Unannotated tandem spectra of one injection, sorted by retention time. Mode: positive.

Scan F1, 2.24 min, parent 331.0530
# Tall, above 40% of base peak
287.133
# Medium, 10-40%
269.080, 225.041
# Short, below 10%
313.266, 271.063

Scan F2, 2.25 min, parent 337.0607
# Tall, above 40% of base peak
279.129, 247.116, 217.089, 204.034, 203.088
# Medium, 10-40%
293.149, 291.090, 233.102, 221.089, 175.085
# Short, below 10%
319.111, 278.179, 277.090, 275.124, 248.112, 235.134, 213.075, 205.032, 178.089, 160.074, 146.046, 138.093, 132.053

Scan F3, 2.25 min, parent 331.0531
# Tall, above 40% of base peak
287.117
# Medium, 10-40%
269.083, 225.092
# Short, below 10%
270.986

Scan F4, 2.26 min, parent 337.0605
# Tall, above 40% of base peak
279.123, 247.115, 217.087, 204.031, 203.096
# Medium, 10-40%
293.182, 291.086, 233.110, 221.111, 175.082
# Short, below 10%
319.086, 278.175, 277.110, 275.135, 248.121, 235.116, 213.082, 205.074, 178.077, 160.088, 146.061, 138.092, 132.029

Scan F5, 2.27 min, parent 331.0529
# Tall, above 40% of base peak
287.131
# Medium, 10-40%
269.121, 225.075
# Short, below 10%
271.168, 251.110

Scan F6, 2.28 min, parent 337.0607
# Tall, above 40% of base peak
279.129, 247.104, 217.097, 204.039, 203.088
# Medium, 10-40%
293.136, 291.105, 233.081, 221.067, 175.071
# Short, below 10%
319.030, 280.114, 278.159, 277.107, 275.118, 261.107, 248.079, 235.118, 218.026, 213.063, 205.070, 190.097, 178.021, 160.058, 146.047, 138.109, 132.052

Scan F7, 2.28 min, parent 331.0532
# Tall, above 40% of base peak
287.133
# Medium, 10-40%
269.094, 225.134
# Short, below 10%
287.773, 271.103

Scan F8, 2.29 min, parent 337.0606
# Tall, above 40% of base peak
279.130, 247.114, 217.058, 204.033, 203.101
# Medium, 10-40%
293.123, 291.110, 233.089, 221.070, 175.068
# Short, below 10%
319.119, 278.138, 277.095, 275.124, 261.062, 248.113, 235.118, 213.082, 205.036, 189.163, 177.971, 160.067, 146.070, 138.110, 132.048

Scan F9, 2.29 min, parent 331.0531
# Tall, above 40% of base peak
287.086
# Medium, 10-40%
269.118, 225.078
# Short, below 10%
287.706, 271.092, 251.196

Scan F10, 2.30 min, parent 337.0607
# Tall, above 40% of base peak
279.135, 247.085, 217.089, 204.026, 203.103
# Medium, 10-40%
293.129, 291.113, 233.088, 221.097, 175.085
# Short, below 10%
319.186, 277.104, 275.121, 261.218, 248.071, 235.104, 217.986, 213.127, 178.004, 160.060, 146.082, 138.106, 132.127

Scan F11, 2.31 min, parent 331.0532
# Tall, above 40% of base peak
287.133
# Medium, 10-40%
269.105, 225.064
# Short, below 10%
271.048

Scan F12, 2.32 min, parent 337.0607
# Tall, above 40% of base peak
279.130, 247.099, 217.080, 204.022, 203.104
# Medium, 10-40%
293.139, 291.108, 233.092, 221.084, 175.073
# Short, below 10%
319.126, 278.159, 277.091, 275.116, 248.080, 235.090, 213.081, 205.042, 177.997, 160.101, 146.021, 138.055, 132.045

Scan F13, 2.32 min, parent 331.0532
# Tall, above 40% of base peak
287.112
# Medium, 10-40%
269.114, 225.070
# Short, below 10%
287.773, 271.059

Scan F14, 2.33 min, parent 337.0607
# Tall, above 40% of base peak
279.143, 247.119, 217.096, 204.046, 203.101
# Medium, 10-40%
293.152, 291.113, 233.104, 221.115, 175.097
# Short, below 10%
319.149, 278.216, 277.161, 275.151, 261.131, 235.242, 213.089, 205.206, 178.045, 160.086, 146.062, 138.061, 132.050

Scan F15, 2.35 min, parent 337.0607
# Tall, above 40% of base peak
279.194, 247.164, 217.113, 204.062, 203.122
# Medium, 10-40%
293.167, 291.109, 233.133, 221.095, 175.094
# Short, below 10%
319.215, 277.177, 275.142, 261.151, 248.112, 235.118, 213.165, 205.083, 189.127, 178.066, 160.094, 146.069, 138.095, 132.061

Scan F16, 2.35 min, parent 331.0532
# Tall, above 40% of base peak
287.120
# Medium, 10-40%
269.089, 225.054
# Short, below 10%
271.062

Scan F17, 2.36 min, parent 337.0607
# Tall, above 40% of base peak
279.196, 247.128, 217.113, 204.058, 203.129
# Medium, 10-40%
293.177, 291.111, 233.149, 221.117, 175.117
# Short, below 10%
319.106, 278.164, 277.162, 275.147, 261.261, 248.107, 235.147, 213.136, 178.087, 160.118, 146.066, 138.119, 132.076

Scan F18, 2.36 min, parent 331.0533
# Tall, above 40% of base peak
287.116
# Medium, 10-40%
269.099, 225.054
# Short, below 10%
271.117

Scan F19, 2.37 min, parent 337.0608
# Tall, above 40% of base peak
279.115, 247.103, 217.077, 204.017, 203.093
# Medium, 10-40%
293.165, 291.092, 233.084, 221.073, 175.040
# Short, below 10%
319.156, 278.146, 277.088, 275.111, 235.086, 213.061, 205.131, 178.027, 160.057, 146.056, 138.095, 132.042

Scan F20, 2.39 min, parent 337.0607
# Tall, above 40% of base peak
279.147, 247.139, 217.115, 204.049, 203.137
# Medium, 10-40%
293.169, 291.154, 233.130, 221.100, 175.103
# Short, below 10%
319.162, 278.162, 277.152, 275.138, 235.142, 213.183, 190.077, 178.059, 160.093, 146.075, 138.126, 132.075

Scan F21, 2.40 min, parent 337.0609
# Tall, above 40% of base peak
279.091, 247.102, 217.061, 204.022, 203.075
# Medium, 10-40%
293.122, 291.078, 233.065, 221.097, 175.037
# Short, below 10%
319.112, 277.067, 275.119, 248.142, 235.109, 213.088, 189.174, 177.958, 160.046, 145.997, 138.104, 132.030

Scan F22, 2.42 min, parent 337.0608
# Tall, above 40% of base peak
279.128, 247.108, 217.078, 204.039, 203.132
# Medium, 10-40%
293.174, 291.127, 233.107, 221.114, 175.124
# Short, below 10%
319.184, 278.254, 277.220, 275.153, 261.144, 248.147, 235.128, 213.090, 205.070, 178.038, 160.078, 146.143, 138.084, 132.066

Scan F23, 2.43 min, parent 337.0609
# Tall, above 40% of base peak
279.093, 247.103, 217.064, 203.992, 203.098
# Medium, 10-40%
293.128, 291.084, 233.048, 221.080, 175.049
# Short, below 10%
319.049, 278.106, 277.149, 275.110, 235.069, 213.070, 204.957, 178.013, 160.090, 146.054, 138.090, 132.031

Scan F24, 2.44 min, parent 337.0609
# Tall, above 40% of base peak
279.127, 247.105, 217.093, 204.054, 203.108
# Medium, 10-40%
293.158, 291.132, 233.107, 221.082, 175.088
# Short, below 10%
319.180, 278.269, 277.097, 275.099, 235.118, 213.107, 178.055, 160.084, 146.033, 138.100, 132.068

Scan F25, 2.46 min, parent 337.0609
# Tall, above 40% of base peak
279.093, 247.097, 217.044, 204.009, 203.049
# Medium, 10-40%
293.150, 291.117, 233.055, 221.044, 175.055
# Short, below 10%
319.193, 277.048, 275.111, 261.154, 248.056, 235.071, 213.056, 205.049, 189.063, 178.039, 160.060, 146.018, 138.038, 132.023

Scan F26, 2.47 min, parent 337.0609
# Tall, above 40% of base peak
279.129, 247.097, 217.070, 204.040, 203.091
# Medium, 10-40%
293.133, 291.072, 233.073, 221.099, 175.082
# Short, below 10%
319.123, 278.165, 277.129, 275.138, 261.061, 248.131, 235.095, 229.112, 213.131, 178.017, 160.086, 146.142, 138.082, 132.046

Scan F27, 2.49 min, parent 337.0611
# Tall, above 40% of base peak
279.117, 247.084, 217.064, 204.006, 203.084
# Medium, 10-40%
293.114, 291.095, 233.075, 221.066, 175.054
# Short, below 10%
319.112, 278.163, 277.096, 275.108, 261.054, 235.078, 213.064, 189.062, 178.007, 160.032, 146.031, 138.052, 132.031

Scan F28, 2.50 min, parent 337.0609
# Tall, above 40% of base peak
279.155, 247.142, 217.108, 204.050, 203.127
# Medium, 10-40%
293.204, 291.192, 233.139, 221.130, 175.111
# Short, below 10%
319.151, 278.212, 277.150, 275.150, 261.168, 235.141, 213.120, 178.089, 160.123, 146.084, 138.125, 132.070

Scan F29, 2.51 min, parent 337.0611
# Tall, above 40% of base peak
279.149, 247.115, 217.128, 204.057, 203.137
# Medium, 10-40%
293.182, 291.165, 233.111, 221.109, 175.105
# Short, below 10%
319.182, 278.309, 277.136, 275.168, 261.120, 235.168, 213.153, 178.071, 160.100, 146.153, 138.115, 132.075

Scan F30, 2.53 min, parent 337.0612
# Tall, above 40% of base peak
279.097, 247.091, 217.069, 203.996, 203.081
# Medium, 10-40%
293.142, 291.086, 233.072, 221.068, 175.068
# Short, below 10%
319.223, 278.137, 277.103, 275.111, 235.079, 213.061, 178.024, 160.073, 146.071, 138.093, 132.049

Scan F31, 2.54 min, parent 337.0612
# Tall, above 40% of base peak
279.113, 247.117, 217.084, 204.024, 203.122
# Medium, 10-40%
293.161, 291.117, 233.078, 221.104, 175.074
# Short, below 10%
319.114, 278.159, 277.102, 275.150, 235.110, 178.043, 160.165, 146.047, 138.095, 132.055

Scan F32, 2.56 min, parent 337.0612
# Tall, above 40% of base peak
279.158, 247.136, 217.103, 204.045, 203.124
# Medium, 10-40%
293.140, 291.148, 233.115, 221.120, 175.109
# Short, below 10%
319.171, 278.287, 277.139, 275.139, 235.157, 213.209, 178.081, 160.111, 146.104, 138.143, 132.074

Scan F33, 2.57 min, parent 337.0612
# Tall, above 40% of base peak
279.125, 247.118, 217.089, 204.023, 203.098
# Medium, 10-40%
293.146, 291.093, 233.082, 221.095, 175.084
# Short, below 10%
319.153, 278.098, 277.129, 275.103, 261.091, 235.098, 213.057, 178.073, 160.073, 146.129, 138.094, 132.028

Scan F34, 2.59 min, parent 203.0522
# Tall, above 40% of base peak
185.092
# Medium, 10-40%
175.105, 172.172, 160.138, 159.103, 158.116, 157.153, 150.128, 143.072, 133.129, 118.077, 116.070, 115.109
# Short, below 10%
188.115, 185.999, 167.143, 161.186, 145.089, 144.149, 140.154, 135.109, 131.102, 130.144, 126.163, 114.120, 113.102, 112.101, 111.058, 81.078

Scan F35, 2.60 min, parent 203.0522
# Tall, above 40% of base peak
185.063
# Medium, 10-40%
186.218, 175.085, 172.094, 161.201, 160.157, 159.185, 158.156, 157.057, 143.139, 135.005, 131.046, 126.152, 118.058, 116.044
# Short, below 10%
183.128, 180.234, 174.097, 171.072, 150.130, 149.069, 146.116, 144.939, 130.176, 119.162, 113.006, 76.041

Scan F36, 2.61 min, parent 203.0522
# Tall, above 40% of base peak
185.190
# Medium, 10-40%
175.041, 172.181, 160.118, 157.119, 150.108, 143.069, 126.143, 118.128
# Short, below 10%
175.885, 174.110, 173.053, 149.136, 147.165, 146.119, 145.183, 144.095, 140.128, 135.100, 113.156, 70.075

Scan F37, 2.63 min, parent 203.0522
# Tall, above 40% of base peak
185.082, 175.170, 172.186, 158.207, 143.080, 116.131, 100.131
# Medium, 10-40%
186.029, 171.045, 161.148, 160.138, 159.096, 157.074, 150.108, 147.090, 131.066, 129.028, 125.155, 118.111
# Short, below 10%
188.042, 184.063, 183.189, 173.081, 167.173, 149.032, 148.147, 140.127, 135.056, 133.106, 132.168, 130.101, 121.088, 119.082, 115.104, 113.092, 63.075

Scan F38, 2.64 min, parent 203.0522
# Tall, above 40% of base peak
185.028
# Medium, 10-40%
175.023, 172.159, 171.142, 161.121, 160.130, 159.116, 158.130, 157.114, 147.119, 143.114, 133.163, 130.008, 125.161, 118.060, 116.117
# Short, below 10%
187.964, 187.077, 186.220, 174.143, 167.094, 164.941, 155.986, 150.100, 146.148, 134.988, 132.142, 131.079, 121.117, 119.054, 117.060, 113.108, 99.040, 83.092, 72.041

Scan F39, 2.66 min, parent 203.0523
# Tall, above 40% of base peak
185.104
# Medium, 10-40%
186.177, 175.174, 172.115, 171.209, 160.045, 159.087, 158.066, 157.024, 145.987, 145.145, 143.123, 126.143, 118.064, 115.154, 100.133
# Short, below 10%
188.163, 167.126, 155.029, 150.110, 138.966, 135.056, 132.053, 131.134, 130.159, 129.171, 121.143, 114.101, 83.100

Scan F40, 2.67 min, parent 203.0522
# Tall, above 40% of base peak
185.090, 175.080, 172.193, 158.171, 156.976, 143.091
# Medium, 10-40%
186.193, 160.133, 159.141, 147.116, 133.156, 131.116, 118.120, 114.073
# Short, below 10%
187.007, 181.235, 173.035, 171.136, 167.061, 155.121, 150.112, 149.065, 146.082, 145.037, 143.916, 142.087, 138.976, 135.167, 132.078, 130.087, 121.116, 120.139, 117.158, 113.124, 85.101

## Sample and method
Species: Homo sapiens
Acquired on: LTQ Orbitrap Velos (Thermo Scientific)
Sample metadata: material: maternal plasma
Study: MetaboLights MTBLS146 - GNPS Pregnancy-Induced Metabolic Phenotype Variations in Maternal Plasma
